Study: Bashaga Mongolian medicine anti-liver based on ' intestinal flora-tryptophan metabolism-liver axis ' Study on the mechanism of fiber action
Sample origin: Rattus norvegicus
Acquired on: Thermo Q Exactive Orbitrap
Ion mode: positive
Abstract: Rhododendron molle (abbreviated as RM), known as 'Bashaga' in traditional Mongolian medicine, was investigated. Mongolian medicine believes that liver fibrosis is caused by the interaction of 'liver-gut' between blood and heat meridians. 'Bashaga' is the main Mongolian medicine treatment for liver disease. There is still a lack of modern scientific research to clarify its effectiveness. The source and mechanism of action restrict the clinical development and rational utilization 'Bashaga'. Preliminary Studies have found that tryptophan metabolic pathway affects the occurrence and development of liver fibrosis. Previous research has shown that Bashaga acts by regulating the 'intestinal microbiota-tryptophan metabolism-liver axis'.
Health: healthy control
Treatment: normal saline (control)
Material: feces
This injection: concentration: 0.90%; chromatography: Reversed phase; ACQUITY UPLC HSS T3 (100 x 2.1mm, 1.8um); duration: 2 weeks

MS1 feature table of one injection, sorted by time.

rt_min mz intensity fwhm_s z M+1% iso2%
3.63 329.2327 6.4e5 19 - - -
3.63 472.2438 6.4e5 9 - - -
3.63 247.1697 5.2e5 21 - - -
3.63 265.1439 5.1e5 45 - - -
3.63 216.2327 4.8e5 7 - - -
3.63 283.1907 4.8e5 15 - - -
3.63 247.1333 4.8e5 17 - - -
3.63 286.1441 4.8e5 7 - - -
3.63 147.0807 4.7e5 43 - - -
3.63 219.1747 4.3e5 37 - - -
3.63 398.3100 4.1e5 26 - - -
3.63 263.1645 4.0e5 45 - - -
3.63 301.2166 3.9e5 32 - - -
3.63 436.2698 3.9e5 9 - - -
3.63 303.2323 3.9e5 28 - - -
3.63 125.0965 3.8e5 41 - - -
3.63 373.1294 3.7e5 11 - - -
3.63 331.2274 3.7e5 41 - - -
3.63 453.2979 3.6e5 22 - - -
3.63 375.2647 2.9e5 32 - - -
3.63 217.1228 2.9e5 47 - - -
3.63 501.3205 2.7e5 15 - - -
3.63 433.2209 2.7e5 28 - - -
3.63 273.2215 2.6e5 15 - - -
3.63 167.0707 2.5e5 60 - - -
3.63 303.1599 2.5e5 9 - - -
3.63 303.1959 2.5e5 32 - - -
3.63 153.0549 2.2e5 67 - - -
3.63 375.2172 2.2e5 24 - - -
3.63 201.1278 2.1e5 39 - - -
3.63 263.2009 2.1e5 15 - - -
3.63 412.2912 2.1e5 13 - - -
3.63 419.2431 1.7e5 22 - - -
3.67 299.0919 1.8e6 9 - - -
3.67 349.2378 1.2e6 30 - - -
3.67 494.3114 1.2e6 9 - - -
3.67 131.5338 1.2e6 24 - - -
3.67 463.1845 8.9e5 7 - - -
3.67 219.1384 8.6e5 34 - - -
3.67 476.3005 6.2e5 9 - - -
3.67 335.2221 6.2e5 32 - - -
3.67 321.2428 5.6e5 34 - - -
3.67 113.0173 5.6e5 28 - - -
3.67 397.2568 5.2e5 28 - - -
3.67 445.2953 5.1e5 39 - - -
3.67 323.2585 5.0e5 30 - - -
3.67 341.1953 4.4e5 34 - - -
3.67 376.2121 4.1e5 9 - - -
3.67 471.3106 3.6e5 19 - - -
3.67 323.1854 3.6e5 39 - - -
3.67 120.0260 3.5e5 17 - - -
3.67 467.2764 3.4e5 11 - - -
3.67 305.2478 3.4e5 39 - - -
3.67 563.3563 3.3e5 32 - - -
3.67 112.5202 3.3e5 20 - - -
3.67 565.3718 3.0e5 17 - - -
3.67 441.2998 2.8e5 35 - - -
3.67 263.1282 2.8e5 34 - - -
3.67 315.2324 2.7e5 22 - - -
3.67 409.2205 2.7e5 32 - - -
3.67 393.2267 2.6e5 28 - - -
3.67 477.3217 2.5e5 26 - - -
3.67 475.3061 2.3e5 41 - - -
3.67 505.3154 2.3e5 39 - - -
3.67 257.1902 2.3e5 22 - - -
3.67 457.2951 2.1e5 26 - - -
3.67 487.3427 2.1e5 24 - - -
3.67 503.2993 2.0e5 15 - - -
3.67 271.2061 1.9e5 32 - - -
3.67 285.1852 1.9e5 26 - - -
3.67 363.1797 1.7e5 28 - - -
3.67 108.5181 1.7e5 24 - - -
3.67 455.2796 1.7e5 15 - - -
3.67 321.2067 1.6e5 11 - - -
3.70 251.2009 8.8e5 11 - - -
3.70 111.5224 8.8e5 24 - - -
3.70 517.3292 8.6e5 15 - - -
3.70 100.5106 7.9e5 13 - - -
3.70 269.2115 7.3e5 9 - - -
3.70 359.2698 5.1e5 13 - - -
3.70 405.1917 2.8e5 11 - - -
3.70 114.0739 2.7e5 26 - - -
3.70 459.3112 2.7e5 41 - - -
3.70 515.2834 2.6e5 9 - - -
3.70 421.2585 2.6e5 17 - - -
3.70 268.1547 2.2e5 11 - - -
3.70 233.1903 2.1e5 11 - - -
3.70 430.2261 2.1e5 15 - - -
3.70 261.1852 2.0e5 24 - - -
3.70 377.2328 1.7e5 39 - - -
3.74 327.2168 1.1e6 30 1 19 16
3.74 480.3181 6.4e5 13 1 31 -
3.74 186.2220 3.9e5 17 - - -
3.74 321.1696 3.2e5 22 - - -
3.74 363.3110 3.1e5 17 - - -
3.74 457.3316 2.6e5 17 - - -
3.74 280.1626 1.3e5 70 - - -
3.78 405.2640 1.6e6 15 1 25 -
3.78 432.2419 8.3e5 22 - - -
3.78 239.1281 7.3e5 13 - - -
3.78 351.2322 5.0e5 19 - - -
3.78 403.3536 4.8e5 13 - - -
3.78 369.2424 4.5e5 26 - - -
3.78 221.1176 4.1e5 15 - - -
3.78 391.2099 2.9e5 30 - - -
3.78 309.2791 2.9e5 17 - - -
3.78 385.2930 2.5e5 19 - - -
3.78 607.3127 2.5e5 11 - - -
3.78 561.3407 2.2e5 46 - - -
3.81 387.2533 1.1e6 22 1 31 -
3.81 346.1653 4.1e5 9 - - -
3.81 267.1957 4.1e5 30 - - -
3.81 345.3003 3.0e5 20 - - -
3.81 155.1070 3.0e5 58 - - -
3.81 254.1754 2.7e5 13 - - -
3.81 340.2570 1.7e5 28 - - -
3.81 189.1641 1.6e5 26 - - -
3.85 375.3222 1.5e6 11 - - -
3.85 345.2429 1.2e6 11 1 26 -
3.85 122.5475 1.2e6 9 - - -
3.85 327.2321 1.0e6 11 - - -
3.85 139.1120 6.2e5 15 - - -
3.85 257.1748 5.3e5 11 - - -
3.85 157.1227 4.3e5 9 - - -
3.85 345.2277 3.1e5 32 - - -
3.85 151.0356 2.7e5 35 - - -
3.85 169.1225 1.8e5 22 - - -
3.85 367.2484 1.6e5 11 - - -
3.88 239.1645 1.2e6 11 - - -
3.88 190.0502 1.1e6 11 - - -
3.88 412.3059 1.0e6 9 - - -
3.88 609.3288 8.0e5 9 - - -
3.88 351.2534 7.8e5 6 - - -
3.88 333.2064 6.5e5 41 - - -
3.88 285.0761 6.0e5 9 - - -
3.88 447.3112 5.6e5 34 - - -
3.88 349.2011 5.5e5 13 - - -
3.88 425.2517 5.2e5 11 - - -
3.88 613.3600 4.7e5 15 - - -
3.88 406.3799 4.5e5 6 - - -
3.88 385.2379 3.7e5 35 - - -
3.88 341.2693 3.5e5 13 - - -
3.88 414.2314 3.2e5 11 - - -
3.88 427.3214 3.0e5 17 - - -
3.88 421.3067 2.9e5 15 - - -
3.88 449.3268 2.8e5 32 - - -
3.88 325.2739 2.8e5 17 - - -
3.88 341.2476 2.7e5 15 - - -
3.88 469.3314 2.6e5 37 - - -
3.88 409.3101 2.5e5 13 - - -
3.88 547.3609 2.3e5 15 - - -
3.88 404.2524 2.3e5 24 - - -
3.88 188.0709 2.2e5 9 - - -
3.88 430.3037 2.1e5 35 - - -
3.88 423.2891 1.9e5 13 - - -
3.88 278.1964 1.8e5 9 - - -
3.88 475.3431 1.8e5 15 - - -
3.88 410.2904 1.6e5 13 - - -
3.88 505.3525 1.6e5 9 - - -
3.88 155.9875 1.6e5 22 - - -
3.88 127.0506 1.3e5 153 - - -
3.92 305.1859 1.1e6 11 - - -
3.92 384.2384 6.2e5 11 - - -
3.92 455.3158 6.0e5 11 - - -
3.92 153.0112 4.4e5 47 - - -
3.92 393.3116 3.2e5 6 - - -
3.92 487.3049 3.1e5 33 - - -
3.92 461.3267 2.8e5 33 - - -
3.92 293.1858 2.5e5 13 - - -
3.92 222.1572 2.2e5 28 - - -
3.92 212.1282 2.0e5 13 - - -
3.96 373.3062 4.2e5 15 - - -
3.96 464.2836 3.9e5 9 - - -
3.99 407.2796 8.3e5 13 1 25 -
4.03 427.2670 8.5e5 15 - - -
4.03 269.1175 7.1e5 7 - - -
4.03 363.2533 4.9e5 11 - - -
4.03 313.2166 1.8e5 15 - - -
4.03 136.0620 1.8e5 92 - - -
4.03 177.1639 1.6e5 9 - - -
4.03 447.2731 1.5e5 18 - - -
4.07 182.1180 9.5e5 11 - - -
4.07 408.3951 9.3e5 9 - - -
4.07 401.3376 8.7e5 9 - - -
4.07 164.1073 7.0e5 9 - - -
4.07 473.3267 6.3e5 17 1 34 -
4.07 369.2256 6.0e5 9 - - -
4.07 431.3161 5.8e5 43 1 28 -
4.07 403.2483 5.4e5 33 - - -
4.07 417.2638 4.5e5 9 1 24 -
4.07 287.2009 2.8e5 15 - - -
4.07 401.2686 2.4e5 13 - - -
4.07 401.1616 2.0e5 11 - - -
4.07 273.1490 1.4e5 9 - - -
4.07 462.2682 1.3e5 9 - - -
4.07 336.2385 1.1e5 77 - - -
4.07 305.2113 1.1e5 24 - - -
4.07 123.0557 9.6e4 142 - - -
4.07 164.0708 8.9e4 26 - - -
4.10 297.2427 1.7e6 9 - - -
